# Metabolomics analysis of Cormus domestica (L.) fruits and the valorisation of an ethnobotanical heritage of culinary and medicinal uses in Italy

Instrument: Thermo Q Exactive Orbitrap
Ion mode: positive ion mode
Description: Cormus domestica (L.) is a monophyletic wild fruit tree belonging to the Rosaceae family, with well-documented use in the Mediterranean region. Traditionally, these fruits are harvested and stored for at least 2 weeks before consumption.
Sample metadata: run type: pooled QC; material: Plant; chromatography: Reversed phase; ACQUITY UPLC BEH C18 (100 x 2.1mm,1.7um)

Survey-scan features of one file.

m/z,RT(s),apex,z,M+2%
129.127,396,5.0e7,1,-
396.802,397,1.0e9,2,-
407.793,397,1.5e8,2,-
814.578,397,1.4e8,1,13
792.596,397,1.0e8,1,13
418.783,397,3.5e7,2,-
415.775,397,3.1e7,2,-
427.758,397,1.2e7,2,-
116.986,401,2.5e7,-,-
116.986,404,2.5e7,-,-
116.986,407,2.6e7,-,-
453.344,411,3.7e8,2,-
464.335,411,7.7e7,2,-
905.679,411,1.6e7,1,17
927.662,411,6.2e7,1,17
475.325,411,3.6e7,2,-
472.317,411,1.7e7,2,-
116.986,414,2.7e7,-,-
116.986,415,2.6e7,-,-
520.876,422,1.9e7,2,-
318.279,422,1.7e7,1,3
509.886,422,4.8e7,2,-
531.867,422,2.7e7,2,-
205.143,423,6.4e7,1,1
222.170,423,1.6e7,1,-
227.125,423,2.5e8,1,1
87.044,423,2.7e7,1,-
116.986,427,2.8e7,-,-
116.986,429,2.8e7,-,-
116.986,432,2.9e7,-,-
225.110,434,1.3e7,1,-
318.279,434,1.1e7,1,3
116.986,435,2.9e7,-,-
116.986,437,3.0e7,-,-
116.986,438,3.0e7,-,-
116.986,440,2.9e7,-,-
116.986,441,3.0e7,-,-
318.279,443,1.2e7,1,2
116.986,446,3.1e7,-,-
213.146,447,4.6e7,1,-
116.986,449,3.1e7,-,-
116.986,453,3.0e7,-,-
245.078,455,4.3e7,1,1
177.054,455,1.6e7,1,-
149.023,455,1.6e7,1,-
223.096,455,1.1e7,1,-
116.986,455,3.3e7,-,-
318.279,456,1.3e7,1,-
116.986,459,3.3e7,-,-
237.146,463,1.5e7,1,-
116.986,463,3.3e7,-,-
158.154,463,3.8e7,1,-
180.136,463,1.6e7,1,-
320.295,470,1.1e7,1,3
116.986,470,3.3e7,-,-
318.279,474,1.8e7,1,3
116.986,477,3.6e7,-,-
320.295,479,1.4e7,1,2
172.169,483,1.2e7,1,-
116.986,486,3.5e7,-,-
183.080,487,4.1e7,1,1
116.986,487,3.6e7,-,-
116.986,491,3.7e7,-,-
318.279,492,2.1e7,1,3
116.986,494,3.8e7,-,-
317.136,496,1.2e7,1,-
320.295,498,1.8e7,1,2
116.986,500,3.8e7,-,-
116.986,503,3.8e7,-,-
249.182,504,3.3e7,1,-
227.200,504,1.7e7,1,-
116.986,505,3.8e7,-,-
116.986,506,4.1e7,-,-
320.295,508,2.0e7,1,3
164.984,511,1.2e7,-,-
116.986,512,4.0e7,-,-
116.986,518,4.0e7,-,-
116.986,519,4.2e7,-,-
239.162,520,5.3e7,1,1
116.986,523,4.3e7,-,-
214.253,524,5.7e7,1,1
437.194,526,1.4e8,1,4
415.212,527,5.0e7,1,4
432.238,527,4.7e7,1,4
149.096,527,2.4e7,1,-
453.167,527,1.8e7,1,6
851.397,527,1.1e7,1,15
200.237,528,4.2e7,1,1
230.248,531,4.1e8,1,1
459.488,531,1.9e7,1,5
116.986,533,4.5e7,-,-
320.295,533,2.5e7,1,3
116.986,536,4.6e7,-,-
116.986,539,4.5e7,-,-
437.193,540,1.5e7,1,4
149.012,541,4.9e7,-,-
116.986,542,4.5e7,-,-
91.054,543,1.1e7,1,-
304.300,544,2.3e9,1,2
91.054,544,1.4e7,1,9
320.294,544,1.3e7,1,3
511.339,546,2.8e7,1,6
116.986,548,4.5e7,-,-
235.169,549,2.2e7,1,-
511.339,551,1.1e7,1,7
345.203,555,1.5e7,1,2
335.219,557,2.8e7,1,2
116.986,561,4.8e7,-,-
365.136,561,1.7e7,1,3
116.986,563,4.6e7,-,-
289.177,563,1.6e7,1,-
249.185,563,1.3e7,1,-
242.284,565,2.0e7,1,-
149.023,567,2.8e7,1,-
301.141,567,1.7e8,1,2
279.159,567,6.8e7,1,2
291.229,567,2.2e7,1,2
316.284,567,1.4e7,1,-
228.268,568,1.5e7,1,-
345.203,568,1.5e7,1,-
258.279,569,2.6e8,1,1
289.154,570,2.0e7,1,-
267.172,570,1.4e7,1,-
301.141,571,3.1e8,1,2
279.159,571,1.1e8,1,2
149.023,571,6.2e7,1,-
316.284,571,2.9e7,1,2
205.086,571,2.1e7,1,-
163.039,571,2.0e7,1,-
579.292,571,1.8e7,1,8
181.049,571,1.7e7,1,-
116.986,573,5.0e7,-,-
273.182,573,1.3e7,1,-
383.204,576,2.7e7,1,3
295.167,576,1.2e7,1,-
332.331,576,7.4e8,1,3
273.185,576,1.0e7,1,-
116.986,577,5.1e7,-,-
116.986,580,5.2e7,-,-
116.986,583,5.4e7,-,-
318.300,583,2.8e7,1,2
326.378,585,5.4e7,1,3
295.188,585,5.3e7,1,2
273.206,586,2.4e7,1,2
317.209,587,5.0e7,1,2
295.227,587,3.7e7,1,2
309.204,589,5.0e7,1,2
284.331,589,8.9e7,1,2
226.216,589,3.2e7,1,-
248.198,589,3.0e7,1,-
317.209,590,3.1e7,1,-
295.188,590,2.1e7,1,-
295.227,590,2.2e7,-,-
319.224,591,5.3e7,1,2
279.232,591,3.6e7,1,2
425.215,593,9.8e7,1,4
403.233,593,2.7e7,1,-
361.235,594,1.2e8,1,3
356.279,594,1.9e7,1,3
286.310,595,1.2e7,1,-
116.986,595,5.4e7,-,-
405.261,596,2.9e8,1,3
400.306,596,3.9e7,1,4
383.279,596,2.2e7,1,4
444.332,596,1.1e8,1,4
449.287,596,4.0e8,1,4
427.305,596,3.7e7,1,4
493.314,597,4.2e8,1,5
488.358,597,1.4e8,1,5
537.340,597,3.4e8,1,6
532.384,597,1.7e8,1,6
471.331,597,4.3e7,1,6
576.410,598,1.9e8,1,7
515.358,598,5.0e7,1,6
581.366,598,2.9e8,1,8
620.437,598,1.3e8,1,9
559.384,598,5.1e7,1,6
329.208,598,1.6e7,1,-
625.392,598,2.4e8,1,9
603.410,598,4.5e7,1,7
669.418,599,1.8e8,1,8
664.463,599,8.6e7,1,9
647.436,599,3.2e7,1,9
691.462,599,2.3e7,1,10
713.444,599,1.3e8,1,10
757.470,599,7.1e7,1,11
801.497,599,3.4e7,-,-
368.217,599,1.6e7,2,-
735.488,599,1.4e7,1,11
708.489,599,5.8e7,1,11
390.230,599,4.0e7,2,-
845.523,599,1.5e7,1,14
752.515,600,3.8e7,1,11
431.778,600,3.1e7,2,-
409.765,600,3.0e7,2,-
796.541,600,2.1e7,1,13
387.752,600,1.3e7,2,-
412.243,600,6.1e7,2,-
434.256,600,5.7e7,2,-
456.269,600,4.0e7,2,-
453.791,600,2.4e7,2,-
478.282,600,2.3e7,2,-
475.805,600,1.7e7,2,-
802.500,600,1.5e7,-,-
500.295,600,1.2e7,2,-
149.012,602,6.2e7,-,-
495.344,602,1.3e7,1,6
495.344,607,1.2e7,1,6
149.012,607,6.4e7,-,-
333.276,607,1.5e7,1,2
149.012,608,6.4e7,-,-
116.986,609,5.5e7,-,-
495.344,610,3.2e7,1,6
228.232,613,1.6e8,1,1
250.214,613,1.3e8,1,1
495.344,614,3.3e7,1,6
149.012,614,6.6e7,-,-
116.986,614,5.5e7,-,-
300.230,615,1.0e8,1,2
278.248,615,4.6e7,1,2
388.394,617,2.4e7,1,4
477.334,617,2.1e7,1,5
116.986,618,5.7e7,-,-
429.318,619,1.1e7,1,3
276.230,620,5.0e8,1,1
254.248,620,4.5e8,1,1
338.200,620,1.5e7,1,-
529.470,620,1.3e7,1,6
104.107,621,5.0e7,1,-
520.340,621,2.9e7,1,6
542.321,621,1.9e7,1,5
242.248,622,4.1e7,1,1
264.230,622,3.7e7,1,1
333.240,622,1.4e7,1,-
116.986,623,5.7e7,-,-
425.287,623,1.5e7,1,3
297.240,625,1.8e7,1,-
335.255,625,1.4e7,1,2
341.266,626,1.3e7,1,-
385.292,626,1.2e7,1,3
264.230,627,1.9e7,1,-
242.248,627,1.8e7,1,-
90.977,627,1.1e7,-,-
337.235,628,1.7e7,1,-
302.245,629,9.2e8,1,2
280.263,629,6.0e8,1,2
263.237,629,3.0e7,1,2
364.216,629,2.2e7,1,3
559.519,629,1.5e7,1,8
325.321,629,1.3e7,1,-
370.233,629,1.2e7,1,-
581.501,629,1.1e7,1,7
311.255,629,1.1e7,1,-
399.308,630,2.3e7,1,4
355.282,630,2.1e7,1,3
443.334,631,2.0e7,1,4
487.360,631,1.2e7,1,5
104.107,631,5.4e7,1,-
496.339,631,2.6e7,1,5
518.321,631,1.9e7,1,4
454.292,632,1.3e7,1,3
377.266,632,1.3e7,1,-
290.245,633,9.3e7,1,2
268.264,633,7.3e7,1,2
149.012,634,7.1e7,-,-
116.986,635,6.0e7,-,-
377.266,636,2.9e7,1,3
104.107,636,2.0e7,1,-
256.263,636,1.6e7,1,-
278.245,636,1.5e7,1,-
278.245,639,3.5e8,1,1
256.263,639,3.1e8,1,1
116.986,639,6.1e7,-,-
533.501,639,1.6e7,1,6
335.255,640,1.1e7,1,-
116.986,641,6.0e7,-,-
133.034,641,2.5e7,-,-
149.012,641,7.1e7,-,-
90.977,641,1.4e7,-,-
353.266,642,2.3e7,1,-
369.297,642,1.2e7,1,-
413.323,642,1.1e7,1,4
87.080,642,3.1e7,-,-
282.279,644,2.3e9,1,2
563.551,644,2.3e8,1,8
585.532,644,1.3e8,1,8
265.252,644,1.9e7,1,4
304.261,644,2.7e9,1,2
366.231,644,3.9e7,1,2
372.248,644,2.7e7,1,-
327.337,644,2.1e7,1,-
320.235,644,1.3e7,1,7
390.198,644,1.0e7,1,59
353.266,646,5.4e7,1,2
379.282,646,2.5e7,1,3
270.279,646,3.9e7,1,2
292.261,646,3.8e7,1,2
87.080,646,3.2e7,-,-
379.282,649,5.8e7,1,3
330.277,649,1.5e7,1,2
87.080,651,3.9e7,-,-
116.986,652,6.3e7,-,-
318.277,653,1.4e7,1,2
90.977,654,1.7e7,-,-
116.986,654,6.6e7,-,-
116.986,656,6.4e7,-,-
149.012,656,7.8e7,-,-
494.566,656,1.9e7,1,7
87.080,657,3.8e7,-,-
647.569,658,1.3e7,1,10
116.986,659,6.1e7,-,-
306.277,660,1.7e7,1,-
284.295,660,1.2e7,1,-
74.096,661,1.5e7,-,-
436.342,662,2.7e7,1,5
90.977,662,1.6e7,-,-
429.240,662,1.2e7,1,6
413.266,662,4.9e8,1,4
391.284,662,1.7e8,1,-
803.543,662,5.9e7,1,16
450.357,662,3.5e7,1,5
149.023,662,2.7e7,1,-
481.253,662,1.1e7,1,-
332.292,662,1.1e7,1,-
310.310,662,1.1e7,1,-
783.574,663,4.8e7,1,16
87.080,663,3.9e7,-,-
393.297,663,4.4e8,1,3
371.316,663,1.3e8,1,3
522.597,663,5.1e7,1,8
388.342,663,1.8e7,1,-
416.373,663,1.7e7,1,4
763.605,663,3.7e7,1,13
116.986,664,6.5e7,-,-
87.080,664,4.8e7,-,-
381.297,664,1.4e7,1,3
471.271,666,2.7e7,1,5
87.080,668,4.5e7,-,-
116.986,668,6.9e7,-,-
149.012,669,8.5e7,-,-
550.628,669,3.1e7,1,8
116.986,670,6.5e7,-,-
116.986,672,7.3e7,-,-
87.080,673,4.4e7,-,-
87.080,675,5.0e7,-,-
116.986,676,7.2e7,-,-
441.297,676,3.1e7,-,-
360.324,678,4.1e7,1,2
338.341,678,1.8e7,1,3
116.986,679,7.3e7,-,-
116.986,681,7.4e7,-,-
149.012,682,9.3e7,-,-
90.977,682,2.5e7,-,-
149.012,683,8.9e7,-,-
205.068,685,2.0e7,-,-
149.012,685,9.0e7,-,-
87.080,686,5.1e7,-,-
149.012,686,9.1e7,-,-
133.034,687,4.1e7,-,-
449.360,689,6.2e7,1,5
87.080,689,5.6e7,-,-
149.012,691,9.5e7,-,-
90.977,692,2.6e7,-,-
87.080,692,5.2e7,-,-
449.360,694,3.4e7,1,5
116.986,694,8.1e7,-,-
469.365,695,1.2e7,1,6
149.012,695,9.6e7,-,-
87.080,697,5.3e7,-,-
149.012,699,9.9e7,-,-
90.977,702,2.7e7,-,-
87.080,704,5.4e7,-,-
116.986,705,8.4e7,-,-
133.034,705,5.1e7,-,-
133.034,707,5.2e7,-,-
87.080,708,5.0e7,-,-
149.012,709,1.0e8,-,-
185.042,709,1.1e7,-,-
203.053,709,9.9e7,-,-
116.986,710,8.6e7,-,-
90.977,710,2.8e7,-,-
87.080,710,4.9e7,-,-
90.977,712,2.8e7,-,-
133.034,713,5.7e7,-,-
116.986,715,8.9e7,-,-
87.080,716,5.4e7,-,-
133.034,717,6.1e7,-,-
569.382,720,1.7e8,1,7
547.399,720,6.8e7,1,8
497.396,722,2.3e7,1,7
685.435,722,1.3e7,1,11
116.986,723,8.6e7,-,-
116.986,724,9.2e7,-,-
87.080,724,5.3e7,-,-
133.034,730,6.6e7,-,-
87.080,731,5.4e7,-,-
90.977,733,3.1e7,-,-
133.034,734,7.1e7,-,-
116.986,735,9.1e7,-,-
87.080,736,5.1e7,-,-
